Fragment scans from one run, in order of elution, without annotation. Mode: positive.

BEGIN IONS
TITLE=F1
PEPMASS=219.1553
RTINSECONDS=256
201.1457 100
127.1113 96
145.1232 22
202.1529 14
99.1188 9
219.1593 9
END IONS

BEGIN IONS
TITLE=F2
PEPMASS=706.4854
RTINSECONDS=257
704.4735 100
706.4954 91
222.1415 31
335.1555 30
296.2101 29
205.0906 27
601.6987 27
365.1516 27
411.0529 27
89.0605 26
455.2785 26
485.3238 26
147.0985 26
103.0745 25
END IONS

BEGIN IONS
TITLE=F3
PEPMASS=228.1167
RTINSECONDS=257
188.1249 100
212.1187 98
209.1142 88
187.1228 86
113.9622 80
154.9785 79
125.0984 66
181.9511 59
135.0759 24
END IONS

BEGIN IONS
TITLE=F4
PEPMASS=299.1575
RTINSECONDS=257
253.0857 100
105.0667 77
227.1471 74
135.1202 72
239.2342 61
283.1635 58
223.0058 55
251.1762 51
257.2164 49
293.1285 49
257.2458 47
296.8929 43
297.2583 42
END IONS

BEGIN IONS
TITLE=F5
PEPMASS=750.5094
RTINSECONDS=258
750.5159 100
662.3349 45
159.1001 45
133.0872 38
84.0465 35
478.7320 34
354.2549 33
327.1956 32
352.2266 32
240.1783 31
650.9477 30
399.0413 29
214.1275 28
482.6971 26
END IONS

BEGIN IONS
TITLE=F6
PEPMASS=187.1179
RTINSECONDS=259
187.1202 100
158.1202 4
181.9724 4
181.1237 4
150.1051 3
127.1166 3
107.0861 3
163.9415 3
164.1219 3
168.0538 1
END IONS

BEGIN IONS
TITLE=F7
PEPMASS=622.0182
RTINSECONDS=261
193.0495 100
177.1118 97
89.0579 63
117.0903 55
281.1095 55
194.0514 52
238.0810 48
318.2078 41
303.1497 39
494.8434 38
539.9947 36
87.0392 35
567.3414 34
546.0447 34
END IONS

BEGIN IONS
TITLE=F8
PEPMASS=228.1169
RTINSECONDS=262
228.1204 100
167.0641 14
186.9534 13
195.0330 13
187.1209 12
165.0910 11
204.9412 11
176.1457 9
193.1582 8
129.0885 8
END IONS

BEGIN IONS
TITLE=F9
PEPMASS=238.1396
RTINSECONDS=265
178.1198 100
179.1260 14
109.0682 12
219.1407 12
178.1480 11
137.0959 10
194.1586 10
END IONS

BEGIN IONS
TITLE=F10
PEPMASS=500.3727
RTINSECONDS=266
483.3496 100
175.1375 66
133.0846 61
210.1208 49
500.3788 48
333.1833 43
102.0693 41
193.0517 41
242.1712 40
277.2394 40
324.4008 40
131.0674 35
104.0416 35
309.2115 34
END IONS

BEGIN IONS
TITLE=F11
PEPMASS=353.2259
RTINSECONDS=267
289.2194 100
335.2231 68
271.2040 38
243.2116 25
207.1341 17
336.2304 17
272.2082 16
290.2136 16
337.1620 14
244.2153 14
253.2027 13
337.1991 13
315.1881 13
117.0874 12
END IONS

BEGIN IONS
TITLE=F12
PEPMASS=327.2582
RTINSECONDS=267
260.9239 100
303.0021 76
244.0560 75
293.2121 74
303.1687 70
251.0319 65
209.1578 49
237.8569 49
151.1112 46
219.8261 42
305.1559 21
325.3926 21
END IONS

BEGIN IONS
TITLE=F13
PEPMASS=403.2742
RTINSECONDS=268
270.2426 100
403.2796 21
271.2464 15
END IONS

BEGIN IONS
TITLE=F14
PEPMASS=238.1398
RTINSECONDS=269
238.1423 100
178.1209 68
116.0613 7
109.0643 7
179.1252 7
108.0794 5
136.1114 5
137.0862 5
97.0993 4
END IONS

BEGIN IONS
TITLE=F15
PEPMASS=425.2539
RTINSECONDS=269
270.2447 100
271.2450 48
135.1192 27
197.0527 23
364.2030 18
101.0597 17
193.0122 16
253.1439 15
367.2610 13
201.1221 13
307.2063 13
221.1397 13
266.1974 13
132.1056 13
END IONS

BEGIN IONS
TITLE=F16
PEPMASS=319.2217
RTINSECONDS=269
317.2111 100
301.2160 42
299.2025 29
271.2036 26
243.2112 24
319.2226 23
211.1477 22
175.1144 21
255.2127 21
253.1969 17
273.2277 15
215.1410 14
248.9775 14
254.1948 14
END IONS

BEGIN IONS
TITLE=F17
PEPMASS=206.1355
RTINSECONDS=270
206.1395 100
188.1298 17
188.1561 5
170.1059 4
102.0564 3
121.8782 2
121.1431 1
125.1296 1
189.8830 1
END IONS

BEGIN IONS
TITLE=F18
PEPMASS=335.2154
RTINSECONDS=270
335.2195 100
271.2106 82
243.2108 59
289.2200 54
307.2264 36
333.2068 30
173.1302 29
317.2087 23
203.1802 23
187.1485 22
230.1389 20
163.1093 19
159.1181 19
289.1248 18
END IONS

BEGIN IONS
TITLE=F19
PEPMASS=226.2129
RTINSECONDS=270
226.2158 100
208.0268 5
202.9670 4
180.9882 1
END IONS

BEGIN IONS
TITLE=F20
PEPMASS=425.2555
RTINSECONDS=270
200.0544 100
367.2646 79
368.2583 34
152.1290 30
423.2875 27
409.2805 26
226.2099 25
103.0769 22
249.9984 19
379.1867 18
205.1118 18
255.1516 17
101.0610 16
283.1746 16
END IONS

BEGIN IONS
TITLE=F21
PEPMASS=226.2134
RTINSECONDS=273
226.2157 100
208.1097 5
222.8536 4
END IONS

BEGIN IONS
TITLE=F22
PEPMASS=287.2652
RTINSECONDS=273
226.2160 100
270.2398 24
227.2197 13
149.1368 5
113.0573 5
285.1734 5
271.2504 4
177.1660 4
189.0890 4
157.1219 4
240.1813 3
251.1266 3
226.1841 3
END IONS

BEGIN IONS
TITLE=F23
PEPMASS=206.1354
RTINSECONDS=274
206.1393 100
188.1252 13
177.1025 7
158.1199 5
102.0577 5
189.1393 4
161.1340 4
END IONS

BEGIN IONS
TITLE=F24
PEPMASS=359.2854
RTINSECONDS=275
226.2151 100
87.0426 19
357.1970 14
185.1122 13
145.1210 11
262.1010 11
336.0377 11
141.1028 10
227.2228 10
307.1915 9
343.2063 9
313.2974 8
357.2336 8
229.1187 8
END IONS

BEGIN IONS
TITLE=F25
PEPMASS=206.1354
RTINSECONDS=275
206.1386 100
188.1268 12
170.1199 10
76.0755 5
162.0811 3
END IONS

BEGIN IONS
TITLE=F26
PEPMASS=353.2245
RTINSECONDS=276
333.2048 100
335.2196 89
261.2228 47
307.2281 42
244.2163 35
289.2175 27
336.2238 22
175.1501 19
241.1924 19
183.1790 13
271.2030 12
317.2141 11
145.0986 10
117.0904 10
END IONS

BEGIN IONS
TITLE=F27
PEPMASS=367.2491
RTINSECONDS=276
365.2752 100
331.1826 28
260.1647 24
262.2142 23
201.1387 22
365.3086 22
308.2723 22
215.1401 21
200.1179 20
240.2323 18
128.0607 18
233.1467 17
333.2021 17
167.1071 17
END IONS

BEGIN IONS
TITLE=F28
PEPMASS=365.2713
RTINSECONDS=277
307.2707 100
240.2318 52
167.1064 28
262.2141 20
126.0573 17
349.2640 15
308.2785 13
319.1973 13
101.1113 12
117.0866 12
321.2006 11
157.1200 10
263.2131 10
140.9059 8
END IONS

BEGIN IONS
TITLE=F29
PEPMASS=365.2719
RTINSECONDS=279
349.2558 100
126.0548 64
307.2692 43
250.1437 33
232.1771 31
285.2287 30
273.1719 29
342.8857 28
207.1438 28
363.2143 28
313.1832 27
331.2260 27
151.0962 27
157.1263 26
END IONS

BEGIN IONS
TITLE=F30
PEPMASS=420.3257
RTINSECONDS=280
420.3314 100
270.2376 15
206.1342 12
146.0812 9
270.2613 7
302.2210 7
190.1037 7
404.2003 6
118.0897 6
356.1225 6
401.3020 6
228.1153 6
147.1146 6
402.2968 5
END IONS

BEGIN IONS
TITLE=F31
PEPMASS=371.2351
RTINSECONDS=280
371.2400 100
334.2249 14
143.0861 13
288.1983 11
146.0778 10
233.1525 10
101.0569 10
267.1692 9
295.1780 9
266.9939 8
339.0003 7
151.0343 7
355.1873 7
369.2065 6
END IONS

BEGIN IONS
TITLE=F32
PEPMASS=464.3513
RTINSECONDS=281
464.3551 100
270.2447 11
250.1658 5
133.0826 4
312.1491 4
146.0780 3
196.1009 3
189.1288 3
109.1008 3
335.1874 3
197.1344 3
205.1013 3
324.0695 3
261.1458 3
END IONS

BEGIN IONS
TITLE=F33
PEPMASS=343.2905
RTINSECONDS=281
240.2334 100
226.2171 41
343.2902 18
296.2264 10
307.0980 10
111.0476 9
187.9806 8
280.2653 7
171.0783 6
82.0271 6
298.2488 6
241.2357 5
309.1383 5
183.1758 5
END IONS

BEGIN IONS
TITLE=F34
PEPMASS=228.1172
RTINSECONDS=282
167.1453 100
END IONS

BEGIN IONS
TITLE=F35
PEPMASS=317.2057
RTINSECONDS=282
215.1444 100
271.2067 63
216.1485 49
253.1978 35
163.1119 34
197.1313 28
224.0734 27
166.1341 25
300.2418 25
233.0792 25
163.1261 25
107.0464 25
91.0571 23
315.1790 23
END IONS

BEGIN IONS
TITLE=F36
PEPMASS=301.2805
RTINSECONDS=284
240.2316 100
301.2843 51
255.2139 16
245.1609 12
133.0896 11
241.2365 10
165.1202 8
225.1468 8
257.1904 8
214.1008 7
145.1031 7
179.1139 7
168.0877 7
246.1608 7
END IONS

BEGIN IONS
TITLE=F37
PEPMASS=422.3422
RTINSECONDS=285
422.3474 100
286.2729 12
330.3018 4
420.3302 3
420.3705 3
176.1257 2
133.0894 2
85.0639 2
302.1677 2
118.0770 2
162.1117 2
228.1226 1
101.0752 1
250.1592 1
END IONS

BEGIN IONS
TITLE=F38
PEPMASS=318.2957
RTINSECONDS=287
318.2999 100
212.2370 53
301.2164 12
289.2153 10
273.2248 10
213.2405 7
302.2193 5
255.2062 3
203.1863 3
245.1537 3
191.1894 3
215.0578 2
256.2685 2
288.1498 2
END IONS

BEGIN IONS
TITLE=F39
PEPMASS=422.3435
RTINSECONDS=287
422.3483 100
420.3605 57
271.2456 42
365.1884 40
331.3072 38
330.3014 37
420.3273 33
177.1121 31
96.0517 28
181.1020 26
201.0918 26
382.2047 25
266.1624 25
333.2137 25
END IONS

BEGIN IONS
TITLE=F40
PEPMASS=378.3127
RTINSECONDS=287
343.2265 100
271.1646 88
177.1273 78
237.1874 77
376.1880 73
319.2262 72
376.2974 71
244.2494 66
287.2129 66
365.1654 65
302.2231 60
225.1218 57
346.9879 57
376.2330 57
END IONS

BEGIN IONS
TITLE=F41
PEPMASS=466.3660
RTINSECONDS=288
374.3251 100
286.2708 74
464.3956 40
330.3023 37
464.3508 26
256.2650 25
287.2717 22
226.2542 19
298.1907 17
132.0998 15
228.2300 12
221.1598 12
405.3096 11
449.3593 11
END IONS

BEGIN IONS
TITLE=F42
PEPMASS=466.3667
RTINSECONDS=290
466.3737 100
374.3279 16
464.3064 12
463.8062 10
286.2656 7
239.1498 6
184.0432 5
464.3635 4
407.2999 4
449.3020 4
451.2314 4
446.6851 4
87.0453 4
325.2083 4
END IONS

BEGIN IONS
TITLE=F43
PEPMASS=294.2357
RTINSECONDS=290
221.1154 100
230.0485 98
122.0672 94
278.2534 91
171.9583 82
278.0406 73
273.2198 71
253.1076 59
229.8561 37
END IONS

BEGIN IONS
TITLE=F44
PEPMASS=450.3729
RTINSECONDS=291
256.2631 100
388.3442 94
300.2883 55
130.0842 32
431.2508 31
435.3526 29
344.3216 26
432.1483 26
329.1844 26
448.1904 25
256.2887 24
432.3835 24
389.3402 23
177.1100 22
END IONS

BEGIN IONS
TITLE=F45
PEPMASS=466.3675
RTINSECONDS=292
466.3743 100
242.2513 11
264.1791 10
463.8069 10
464.3626 9
260.1529 8
275.1701 7
303.1949 7
276.2212 6
298.1471 6
89.0616 6
464.3023 5
249.0766 5
387.2006 5
END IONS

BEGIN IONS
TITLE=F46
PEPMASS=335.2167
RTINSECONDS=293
271.2085 100
289.2153 69
113.0952 39
317.2192 34
307.2276 27
273.2175 27
173.1330 22
299.2057 22
253.1974 20
185.1304 20
333.1651 20
272.2157 18
157.1060 14
169.0998 13
END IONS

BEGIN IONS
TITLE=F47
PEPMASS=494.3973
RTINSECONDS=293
256.2644 100
133.0852 83
476.4052 51
300.2867 49
258.1470 47
257.2681 46
491.7992 46
177.1130 46
234.1704 44
429.2166 40
454.9997 39
453.8906 38
87.0401 38
477.1489 36
END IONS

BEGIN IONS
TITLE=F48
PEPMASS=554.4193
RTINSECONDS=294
133.0846 100
89.0593 54
242.2463 44
552.4117 39
551.2818 37
206.0618 31
155.1051 29
537.4152 28
441.8618 26
506.4064 25
510.2897 24
388.3404 23
436.2880 23
131.0690 22
END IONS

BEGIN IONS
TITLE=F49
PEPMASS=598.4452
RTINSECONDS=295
598.4510 100
193.0449 10
177.1091 7
418.3576 7
596.4279 6
374.3263 5
361.8187 4
221.1396 4
242.2471 4
550.4446 4
162.0265 4
385.0508 3
551.4229 3
515.1891 3
END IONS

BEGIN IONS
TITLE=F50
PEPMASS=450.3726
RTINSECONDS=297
450.3789 100
212.2372 33
213.2401 4
214.2492 1
254.2502 1
END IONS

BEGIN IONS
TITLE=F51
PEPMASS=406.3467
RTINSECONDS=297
212.2366 100
213.2376 32
194.0492 10
157.1234 7
276.2185 7
266.1067 6
307.2368 6
392.2138 6
256.2473 6
351.1497 6
348.9886 5
314.2944 4
318.2405 4
330.8710 4
END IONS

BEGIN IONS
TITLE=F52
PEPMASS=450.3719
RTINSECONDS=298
450.3782 100
212.2362 28
213.2395 4
448.2814 3
172.1077 3
221.0795 3
446.2455 2
309.1431 2
89.0626 2
133.0674 2
352.7457 2
264.1827 2
277.0999 2
229.1923 2
END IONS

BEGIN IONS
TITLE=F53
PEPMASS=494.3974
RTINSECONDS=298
212.2372 100
213.2402 25
89.0628 13
261.1322 11
300.2894 10
375.0742 9
226.2456 8
311.1298 8
355.6614 8
476.3032 8
231.1178 8
341.0844 8
351.2051 8
474.2333 8
END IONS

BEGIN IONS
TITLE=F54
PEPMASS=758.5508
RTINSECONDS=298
758.5595 100
385.0868 24
237.0753 15
520.4158 14
177.1086 13
89.0614 13
388.3416 12
755.4790 12
756.1179 11
414.2404 9
240.2665 9
265.1650 8
477.3956 8
756.4521 8
END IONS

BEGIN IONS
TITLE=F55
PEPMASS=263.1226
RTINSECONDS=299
263.1260 100
111.0796 38
201.0520 30
246.1195 29
209.0548 24
229.1761 24
217.1953 7
END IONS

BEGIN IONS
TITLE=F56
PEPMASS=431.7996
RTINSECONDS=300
429.2832 100
228.1179 92
89.0601 52
430.2934 50
272.2533 47
145.1011 35
397.1655 33
200.0102 31
228.1575 26
349.2633 26
431.7996 25
96.9228 23
416.2712 23
233.1530 22
END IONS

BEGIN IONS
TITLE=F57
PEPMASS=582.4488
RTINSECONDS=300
212.2354 100
89.0586 77
254.2460 75
133.0862 71
177.1090 62
375.2202 62
385.0865 62
231.0605 56
536.3733 56
97.0609 55
209.1898 52
377.2262 52
230.2303 51
239.0667 50
END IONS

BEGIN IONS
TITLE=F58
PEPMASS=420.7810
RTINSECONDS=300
419.2398 100
420.7803 31
172.1179 25
419.1956 22
409.7938 19
306.1725 18
405.3192 17
418.6519 17
312.2513 17
252.9186 16
229.9440 16
363.1387 16
229.0283 15
215.1582 15
END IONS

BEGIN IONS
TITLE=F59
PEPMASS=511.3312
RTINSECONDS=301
405.7781 100
157.0810 93
454.3358 88
352.7386 87
228.1179 86
471.3394 74
337.7385 73
358.2794 73
189.1115 65
486.1819 62
491.0686 61
293.1519 57
118.0963 56
429.2769 53
END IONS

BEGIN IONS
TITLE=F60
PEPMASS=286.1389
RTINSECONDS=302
201.0552 100
202.0639 16
240.2357 13
97.0664 12
284.2886 11
85.0986 10
181.1603 9
159.1133 9
164.1062 9
231.1679 8
135.0395 8
257.2218 8
269.1611 8
223.1473 7
END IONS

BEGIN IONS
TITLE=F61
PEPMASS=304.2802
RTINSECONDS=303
256.2612 100
257.2727 42
120.9548 25
148.1227 25
137.0662 24
287.2072 19
200.1507 18
298.9236 18
185.1322 17
240.2402 16
214.1299 15
263.1215 12
174.1375 10
212.2396 8
END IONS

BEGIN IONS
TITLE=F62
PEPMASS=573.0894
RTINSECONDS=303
87.0467 100
230.2552 89
133.0850 76
374.9999 75
199.1244 74
149.0989 71
492.7298 68
571.3809 68
304.7909 67
412.2153 67
511.3406 64
328.1865 64
132.0893 62
311.2091 62
END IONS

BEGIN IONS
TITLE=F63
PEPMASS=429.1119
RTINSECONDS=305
254.2489 100
429.1177 59
385.0897 14
386.0943 11
298.2669 10
193.0535 6
341.0649 5
359.0837 5
364.1567 5
323.1195 5
305.1204 4
341.1340 4
342.0747 4
154.9328 4
END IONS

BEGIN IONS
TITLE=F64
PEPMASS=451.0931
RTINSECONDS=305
435.3208 100
107.0706 78
331.2474 74
417.2397 73
101.0495 72
117.0551 66
448.2517 64
182.9504 61
167.1398 58
237.1650 58
409.2532 54
297.1842 51
399.2511 51
375.1931 50
END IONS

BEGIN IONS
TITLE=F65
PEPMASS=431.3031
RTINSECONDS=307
254.2466 100
228.1151 17
429.1120 14
255.2463 10
359.1446 10
385.0887 10
410.7293 9
167.1467 9
364.1482 9
369.0588 8
271.1337 8
299.2768 8
207.1366 7
325.1384 7
END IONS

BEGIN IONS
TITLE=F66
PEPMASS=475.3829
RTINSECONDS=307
240.2336 100
177.1160 38
241.2425 30
183.1781 29
400.1667 27
373.7211 27
236.1708 24
239.1273 24
349.2296 21
327.2038 21
121.1038 20
426.7927 20
239.2130 19
338.2806 18
END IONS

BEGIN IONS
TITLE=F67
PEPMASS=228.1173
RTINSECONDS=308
228.1209 100
179.0682 15
192.1145 13
113.9637 6
END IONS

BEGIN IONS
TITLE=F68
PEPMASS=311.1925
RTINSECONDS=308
143.0110 100
221.1929 18
144.0180 17
268.1006 16
98.9842 16
295.1866 12
141.1624 12
309.2065 12
142.9418 7
293.2074 7
215.8632 3
END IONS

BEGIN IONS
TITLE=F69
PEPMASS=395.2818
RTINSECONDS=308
395.2831 100
379.3189 31
201.9797 29
278.9264 29
133.0853 26
321.1292 25
335.2220 24
197.1312 23
149.0969 22
297.1730 22
353.1344 21
313.2247 20
353.1698 18
338.1311 17
END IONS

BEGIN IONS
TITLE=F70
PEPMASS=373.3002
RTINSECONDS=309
254.2478 100
255.2525 15
139.0526 6
332.9763 6
146.0832 5
351.7109 5
144.0969 5
331.1629 5
290.2249 4
371.2298 4
133.0894 4
226.2182 4
89.0601 4
310.1582 4
END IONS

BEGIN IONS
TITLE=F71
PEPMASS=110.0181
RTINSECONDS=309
98.5129 100
89.5086 30
END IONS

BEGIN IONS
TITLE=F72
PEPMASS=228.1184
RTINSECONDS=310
228.1206 100
137.1424 13
144.9171 11
181.9349 10
END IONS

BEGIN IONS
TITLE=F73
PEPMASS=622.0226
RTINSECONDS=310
622.0280 100
193.0518 25
133.0878 23
177.1125 17
620.4169 12
287.9440 12
194.0569 11
158.0881 10
228.1242 9
619.3906 9
110.0349 8
268.1245 8
491.1725 8
265.1783 8
END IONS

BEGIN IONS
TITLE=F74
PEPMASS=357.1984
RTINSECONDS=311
339.1999 100
317.2135 88
340.1849 73
355.3509 42
199.1500 40
341.2086 36
262.2557 35
123.1415 30
229.1208 29
355.1769 29
197.1312 27
337.1610 27
211.1484 26
275.2340 25
END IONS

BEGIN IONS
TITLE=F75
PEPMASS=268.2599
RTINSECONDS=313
135.0828 100
234.0543 86
98.9867 82
131.0851 78
155.0031 72
176.1038 69
110.9779 60
97.1001 51
217.0693 46
249.1820 28
END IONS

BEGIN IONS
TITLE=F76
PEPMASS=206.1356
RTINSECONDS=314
170.1182 100
102.0571 98
189.1293 69
188.1251 59
187.1021 57
171.9933 16
END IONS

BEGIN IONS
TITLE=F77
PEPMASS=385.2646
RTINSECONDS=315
185.0922 100
203.1026 40
186.0955 10
175.1055 9
126.0776 4
END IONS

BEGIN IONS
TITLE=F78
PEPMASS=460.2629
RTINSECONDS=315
415.2114 100
119.0861 94
281.1414 20
120.0890 15
416.2088 12
135.0777 12
295.1115 8
133.0638 8
417.2193 8
107.0862 7
147.0990 6
254.1410 5
416.2466 5
417.2626 5
END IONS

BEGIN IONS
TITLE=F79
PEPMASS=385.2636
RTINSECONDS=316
185.0925 100
203.1015 23
186.0957 15
175.1103 8
END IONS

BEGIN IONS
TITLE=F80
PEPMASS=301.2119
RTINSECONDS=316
301.2147 100
255.2130 36
193.1228 23
285.2020 19
213.1626 16
217.1152 15
159.1181 15
95.0845 15
133.1008 14
149.1361 13
161.1367 13
201.1506 12
147.1165 11
123.1133 11
END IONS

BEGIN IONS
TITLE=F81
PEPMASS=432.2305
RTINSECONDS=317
415.2118 100
228.1221 54
119.0787 41
135.0757 39
281.1360 34
353.2134 29
373.2018 27
401.2538 25
133.0613 25
415.1441 23
379.0251 22
415.2875 20
391.0539 20
395.0094 19
END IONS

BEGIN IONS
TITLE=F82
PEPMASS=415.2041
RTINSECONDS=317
119.0857 100
193.9201 39
391.0890 28
263.1307 28
113.9693 25
331.2196 24
141.0499 23
371.1329 20
103.0796 20
313.1804 19
314.1611 19
413.2618 19
234.9587 18
256.1133 18
END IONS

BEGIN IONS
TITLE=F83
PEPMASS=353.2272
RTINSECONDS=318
167.1066 100
307.2309 21
335.2213 12
319.2290 6
308.2300 5
168.1096 5
121.0990 4
337.2372 4
233.1023 3
335.2690 3
END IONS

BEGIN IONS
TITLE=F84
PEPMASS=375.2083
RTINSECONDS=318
314.2673 100
194.1394 48
209.1971 35
214.1698 34
295.2125 32
335.1641 30
341.2880 30
191.1710 28
329.1709 26
373.1867 26
259.1349 24
109.0996 23
213.1277 23
293.2192 22
END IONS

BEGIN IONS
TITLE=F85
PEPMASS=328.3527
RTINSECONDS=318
268.2636 100
309.2533 27
269.2637 20
310.2571 9
326.1665 6
99.0806 6
268.8730 6
326.1394 5
171.0957 5
295.2241 5
227.2284 4
END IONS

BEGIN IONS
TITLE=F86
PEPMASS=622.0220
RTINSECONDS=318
325.1481 100
494.4034 95
147.0978 56
539.4343 54
274.9330 49
618.3284 43
133.0868 43
620.3396 38
413.9794 36
496.4110 36
375.2184 33
540.0100 33
619.4021 32
397.2365 31
END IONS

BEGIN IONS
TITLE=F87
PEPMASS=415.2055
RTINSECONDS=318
119.0894 100
338.1213 39
254.2484 39
375.2311 32
408.8074 30
295.2001 29
211.9320 28
299.2418 28
81.0306 27
159.0423 27
136.0870 25
261.1915 21
281.1107 21
135.0786 20
END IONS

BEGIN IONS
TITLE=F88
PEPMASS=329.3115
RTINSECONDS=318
268.2638 100
269.2671 12
211.1998 6
309.2514 6
133.0891 4
313.2025 4
159.0078 3
195.0842 3
211.0920 3
END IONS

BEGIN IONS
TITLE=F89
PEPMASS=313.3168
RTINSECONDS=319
268.2618 100
269.2669 29
233.2328 9
279.2433 8
143.1395 7
169.1931 7
123.1071 6
255.1729 5
268.2132 5
157.1010 5
211.2187 4
295.2176 3
END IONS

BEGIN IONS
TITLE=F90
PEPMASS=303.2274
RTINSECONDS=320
201.1631 100
149.1327 91
301.2150 78
147.1191 71
257.2325 59
266.9240 56
256.2098 48
136.1152 42
186.1407 42
225.0875 42
193.1385 40
257.2512 39
267.1681 39
120.9714 37
END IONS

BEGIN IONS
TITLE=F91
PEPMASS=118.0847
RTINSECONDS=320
118.0861 100
117.9603 12
118.0659 12
END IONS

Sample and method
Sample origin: Homo sapiens
Acquired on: maXis
Preparation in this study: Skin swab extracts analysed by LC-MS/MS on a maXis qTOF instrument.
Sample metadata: material: skin swab extract
Dataset: skin swabs
MassIVE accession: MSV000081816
